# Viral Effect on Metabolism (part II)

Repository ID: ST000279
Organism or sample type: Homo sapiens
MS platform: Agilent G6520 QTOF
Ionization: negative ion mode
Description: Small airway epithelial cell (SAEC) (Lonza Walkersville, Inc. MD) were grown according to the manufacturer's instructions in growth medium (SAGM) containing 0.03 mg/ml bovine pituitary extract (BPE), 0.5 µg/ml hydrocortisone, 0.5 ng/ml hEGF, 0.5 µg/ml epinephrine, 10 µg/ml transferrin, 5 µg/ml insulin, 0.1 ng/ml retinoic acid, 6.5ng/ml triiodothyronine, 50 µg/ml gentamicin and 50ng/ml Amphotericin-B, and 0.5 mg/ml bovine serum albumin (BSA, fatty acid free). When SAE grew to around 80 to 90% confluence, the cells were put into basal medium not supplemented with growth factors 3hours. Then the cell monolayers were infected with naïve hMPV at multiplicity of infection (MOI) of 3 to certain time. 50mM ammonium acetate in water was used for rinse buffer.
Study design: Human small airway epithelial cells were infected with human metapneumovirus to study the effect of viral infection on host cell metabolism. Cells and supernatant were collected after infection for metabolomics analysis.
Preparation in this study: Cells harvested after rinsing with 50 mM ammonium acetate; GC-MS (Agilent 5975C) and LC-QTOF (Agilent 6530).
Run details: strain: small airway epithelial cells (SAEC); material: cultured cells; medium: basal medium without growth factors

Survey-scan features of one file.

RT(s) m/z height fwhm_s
203 257.046 1.4e3 10
203 579.203 1.1e3 39
204 400.112 2.2e3 39
204 337.310 2.1e3 10
204 461.049 1.2e3 21
204 531.160 1.1e3 22
204 723.183 1.1e3 28
205 707.211 1.9e3 37
205 749.171 1.4e3 34
205 639.270 1.2e3 11
205 138.019 1.1e3 67
206 483.131 1.7e3 53
206 1069.305 1.4e3 21
207 413.127 3.0e3 57
207 355.284 2.2e3 11
207 237.092 1.4e3 26
207 439.083 1.4e3 51
207 274.054 1.3e3 11
208 528.161 2.7e3 31
208 135.971 1.3e3 85
209 431.074 1.3e3 27
209 262.073 1.2e3 22
209 313.236 1.2e3 10
210 165.021 1.3e3 45
211 909.546 2.8e3 16
211 329.269 2.0e3 9
211 917.606 1.3e3 11
211 356.271 1.1e3 6
212 911.561 3.0e3 13
212 403.134 2.0e3 50
212 194.987 1.3e3 81
213 901.586 1.2e3 10
213 899.581 1.1e3 7
213 401.306 1.0e3 6
214 872.570 2.3e3 16
214 916.597 2.0e3 15
214 309.278 2.0e3 8
215 969.564 1.2e3 15
215 325.272 1.2e3 7
215 354.247 1.1e3 8
215 262.076 1.1e3 6
215 254.074 1.0e3 5
216 307.263 1.6e3 11
216 869.551 1.5e3 14
216 257.047 1.2e3 25
216 907.529 1.2e3 14
217 367.239 1.4e3 4
217 358.241 1.2e3 10
218 305.247 2.0e3 11
218 380.251 1.4e3 15
218 530.965 1.3e3 22
219 365.265 3.1e3 18
219 881.516 1.7e3 16
219 344.978 1.3e3 18
219 287.098 9.9e2 16
220 509.347 2.4e3 12
220 495.331 2.0e3 12
220 308.190 1.9e3 9
220 477.321 1.4e3 14
220 670.347 1.3e3 11
221 843.538 2.3e3 13
223 212.088 3.1e3 17
223 508.294 2.2e3 11
223 127.005 1.1e3 15
224 283.030 3.0e3 59
224 181.067 1.5e3 28
224 403.305 1.2e3 15
224 201.036 1.1e3 13
225 855.500 2.4e3 14
225 125.018 1.3e3 18
225 283.107 1.1e3 8
225 908.054 1.0e3 77
226 311.159 3.0e3 21
227 398.118 2.4e3 23
227 132.092 1.4e3 28
227 817.522 1.2e3 14
227 271.231 1.1e3 5
227 510.156 1.0e3 22
228 85.030 3.0e3 62
228 547.167 1.9e3 17
228 709.219 1.1e3 52
228 218.035 1.0e3 24
229 530.160 2.9e3 55
229 356.173 2.1e3 29
229 477.093 1.0e3 10
230 279.232 2.8e3 16
230 131.033 2.4e3 58
230 149.045 1.4e3 46
230 95.014 1.3e3 59
230 339.201 1.2e3 36
230 352.223 1.2e3 11
231 337.236 2.9e3 160
231 216.037 2.6e3 69
231 170.079 1.7e3 26
231 829.483 1.5e3 14
231 240.081 1.1e3 30
231 116.963 1.0e3 15
232 597.346 2.1e3 12
232 482.323 1.3e3 9
232 267.232 1.3e3 16
233 467.302 2.8e3 10
233 107.036 1.0e3 31
234 449.293 2.2e3 14
234 450.297 1.2e3 9
234 903.557 1.1e3 23
234 293.182 1.1e3 7
235 214.049 1.4e3 31
235 125.019 1.3e3 11
235 388.816 1.1e3 30
235 174.056 9.9e2 7
236 535.302 1.5e3 11
236 184.059 1.3e3 14
236 334.139 1.0e3 13
237 210.074 2.3e3 19
237 781.481 2.1e3 13
238 237.089 1.4e3 45
238 503.163 1.3e3 23
238 533.285 1.1e3 18
238 287.102 1.1e3 24
238 611.264 1.0e3 10
239 261.060 1.5e3 23
239 339.037 1.0e3 8
240 311.156 2.2e3 7
240 354.853 1.1e3 110
241 274.052 1.4e3 16
241 263.053 1.1e3 11
241 383.114 1.0e3 17
242 183.011 1.0e3 14
242 419.239 9.9e2 24
242 315.106 9.9e2 14
243 447.135 1.7e3 14
244 355.152 1.7e3 30
244 397.158 1.4e3 24
244 330.078 1.3e3 39
244 248.050 1.3e3 19
245 174.042 1.7e3 17
245 271.224 1.3e3 17
245 357.183 1.3e3 10
245 362.107 1.2e3 17
245 257.236 1.1e3 8
246 272.107 2.2e3 33
246 179.178 1.1e3 10
246 339.034 1.1e3 33
246 257.137 1.0e3 9
247 205.053 2.2e3 151
247 413.120 1.6e3 12
247 483.270 1.5e3 15
248 507.271 1.9e3 15
248 274.055 1.5e3 23
248 325.024 1.3e3 25
249 401.058 2.8e3 30
249 273.104 1.5e3 31
249 433.301 1.1e3 23
249 423.039 1.0e3 10
249 540.183 9.9e2 7
250 394.191 2.1e3 34
250 373.172 1.3e3 22
250 255.376 1.3e3 9
250 347.011 1.2e3 50
250 532.123 1.1e3 45
251 212.065 2.3e3 33
251 325.183 1.3e3 15
251 311.141 1.3e3 8
251 235.043 1.1e3 13
252 291.101 2.0e3 48
252 315.253 1.8e3 64
252 250.020 1.6e3 44
252 157.067 1.0e3 14
252 334.089 1.0e3 11
253 290.037 2.2e3 33
253 406.112 1.7e3 45
253 482.174 1.5e3 35
253 334.142 1.4e3 6
253 255.026 1.1e3 10
253 403.142 9.8e2 10
254 619.228 2.9e3 38
254 346.129 2.7e3 39
254 481.250 2.4e3 14
254 225.185 1.7e3 18
254 174.046 1.6e3 8
254 280.983 1.4e3 20
255 423.102 1.2e3 20
255 581.365 1.0e3 64
255 165.021 1.0e3 12
255 327.158 1.0e3 33
255 641.210 9.9e2 28
256 213.185 2.6e3 16
256 388.125 1.4e3 26
256 355.149 1.3e3 8
256 345.093 1.2e3 22
257 344.149 2.7e3 9
257 503.159 1.7e3 15
257 311.149 1.5e3 10
257 388.814 1.3e3 217
257 297.029 1.2e3 29
258 635.204 1.4e3 37
258 358.154 1.2e3 32
259 561.165 2.8e3 47
259 152.039 1.2e3 35
259 312.016 1.0e3 10
260 613.221 3.0e3 37
260 518.132 2.5e3 46
260 70.067 2.1e3 36
260 373.170 1.5e3 11
260 420.137 1.4e3 35
260 362.109 1.2e3 16
260 579.206 1.2e3 63
261 318.118 2.8e3 33
261 461.197 2.2e3 39
261 410.182 1.3e3 20
261 413.119 1.3e3 18
261 421.045 1.1e3 38
261 195.046 1.1e3 24
261 221.016 1.1e3 22
262 295.125 2.6e3 20
262 217.023 1.7e3 10
262 235.049 1.0e3 12
263 344.145 2.5e3 10
263 516.146 2.4e3 45
263 262.074 1.7e3 102
263 497.147 1.6e3 32
263 172.037 1.0e3 47
264 220.065 2.4e3 48
264 311.158 1.6e3 16
264 273.106 1.2e3 14
264 200.173 1.1e3 21
264 1037.073 1.1e3 45
265 345.090 1.3e3 4
266 201.036 1.9e3 9
266 494.162 1.9e3 25
266 217.025 1.8e3 17
266 194.056 1.7e3 151
266 503.164 1.3e3 9
266 498.144 1.0e3 41
267 461.039 1.4e3 47
267 836.272 1.0e3 24
268 844.267 2.5e3 48
268 293.176 1.4e3 23
268 214.050 1.3e3 32
268 388.118 1.0e3 13
269 562.171 1.1e3 23
269 143.033 9.8e2 22
270 165.024 1.1e3 15
271 838.260 3.0e3 37
271 179.177 1.1e3 14
271 181.063 1.0e3 16
272 845.271 1.1e3 44
272 427.320 1.1e3 13
272 347.124 1.0e3 9
273 586.254 2.2e3 16
273 325.179 1.4e3 7
273 132.997 1.4e3 120
273 293.178 1.3e3 29
274 225.080 2.9e3 148
274 433.318 1.3e3 10
274 150.044 1.2e3 31
274 195.049 1.0e3 13
275 185.154 2.8e3 18
275 860.242 1.4e3 45
275 839.262 1.1e3 46
275 165.021 1.0e3 13
276 271.226 2.2e3 20
276 499.145 1.8e3 40
276 540.176 1.7e3 12
276 383.065 1.5e3 35
276 183.016 1.2e3 12
276 205.159 1.1e3 28
276 239.021 1.0e3 41
277 344.120 2.7e3 17
277 400.067 1.1e3 10
278 230.986 2.6e3 11
278 691.210 1.7e3 36
278 269.245 1.6e3 14
278 181.060 1.2e3 22
279 1069.304 2.5e3 18
279 415.040 1.5e3 62
280 686.232 2.4e3 22
280 757.157 1.6e3 26
280 469.167 1.4e3 14
280 1063.298 1.2e3 13
280 387.115 1.2e3 29
281 1085.279 1.4e3 21
281 344.978 1.1e3 7
281 237.089 1.0e3 11
282 221.015 1.6e3 37
282 765.153 1.4e3 11
282 820.271 1.2e3 16
282 759.149 1.2e3 26
282 749.172 1.0e3 33
283 483.132 1.6e3 20
283 365.264 1.5e3 77
283 183.021 1.4e3 9
284 461.045 1.2e3 17
284 500.142 1.1e3 26
285 439.080 1.4e3 18
285 421.047 1.3e3 25
285 763.165 1.2e3 29
286 539.140 2.0e3 42
286 365.104 2.0e3 32
286 478.153 1.9e3 27
286 179.178 1.3e3 11
286 294.118 9.9e2 27
288 217.020 1.6e3 24
288 125.015 1.4e3 44
288 388.126 1.0e3 12
289 174.056 1.5e3 17
289 257.043 1.1e3 8
289 407.054 1.1e3 25
290 263.099 1.1e3 30
291 115.066 2.7e3 38
291 254.129 1.7e3 16
291 285.265 1.0e3 11
292 268.156 1.2e3 10
293 744.952 1.9e3 234
293 287.101 1.3e3 24
293 145.032 1.1e3 18
294 506.189 1.4e3 13
294 125.001 1.2e3 9
294 261.124 1.0e3 15
295 326.127 1.3e3 43
295 271.029 1.2e3 65
296 330.980 2.5e3 33
296 388.132 9.9e2 10
297 154.048 1.1e3 12
298 147.045 2.5e3 17
298 269.246 1.5e3 18
298 480.970 1.4e3 58
298 316.059 1.0e3 11
299 430.974 1.7e3 212
300 376.141 2.4e3 16
300 171.010 2.4e3 22
300 316.114 1.7e3 17
300 289.074 9.9e2 22
301 394.974 1.9e3 236
301 115.068 1.8e3 9
301 351.094 1.6e3 73
301 130.084 1.4e3 8
301 1149.689 1.2e3 23
301 383.121 1.2e3 21
301 347.013 1.0e3 21
302 794.949 2.0e3 242
302 248.051 1.7e3 24
302 311.167 1.6e3 52
302 316.063 1.3e3 8
302 307.015 1.0e3 7
303 165.021 1.2e3 52
303 258.920 1.1e3 27
303 174.957 1.1e3 20
303 318.148 1.1e3 18
304 594.962 1.9e3 251
304 545.198 1.8e3 23
304 142.065 1.6e3 21
304 194.987 1.2e3 26
304 233.152 1.0e3 32
305 644.958 1.8e3 234
305 237.089 1.4e3 23
305 581.365 1.2e3 161
305 134.973 1.2e3 47
305 276.051 1.1e3 7
305 530.965 1.0e3 29
306 694.955 1.8e3 197
306 374.124 1.6e3 19
306 226.072 1.5e3 26
307 432.262 1.3e3 62
307 334.142 1.2e3 25
307 416.271 9.8e2 10
308 261.051 2.6e3 17
308 360.116 2.5e3 24
308 347.009 1.3e3 34
309 397.135 1.1e3 44
309 433.144 1.0e3 12
310 429.164 2.9e3 18
310 127.051 2.3e3 49
310 269.247 1.5e3 58
311 263.041 2.1e3 32
311 301.067 1.4e3 14
311 416.156 1.3e3 15
312 257.046 1.7e3 46
312 623.321 1.7e3 23
312 327.011 1.3e3 7
312 416.266 1.1e3 70
313 1167.699 2.4e3 26
313 255.029 1.8e3 30
313 544.965 1.7e3 43
313 372.111 1.5e3 42
313 237.092 1.3e3 6
313 352.037 1.2e3 33
314 870.621 1.6e3 20
314 374.127 1.1e3 8
314 583.339 1.0e3 31
315 265.040 1.2e3 6
315 174.954 1.1e3 12
315 405.103 1.0e3 10
316 433.292 1.7e3 163
316 598.307 1.6e3 29
316 622.311 1.5e3 15
316 868.605 1.3e3 13
316 243.174 1.2e3 15
317 622.307 1.7e3 17
317 447.269 1.2e3 53
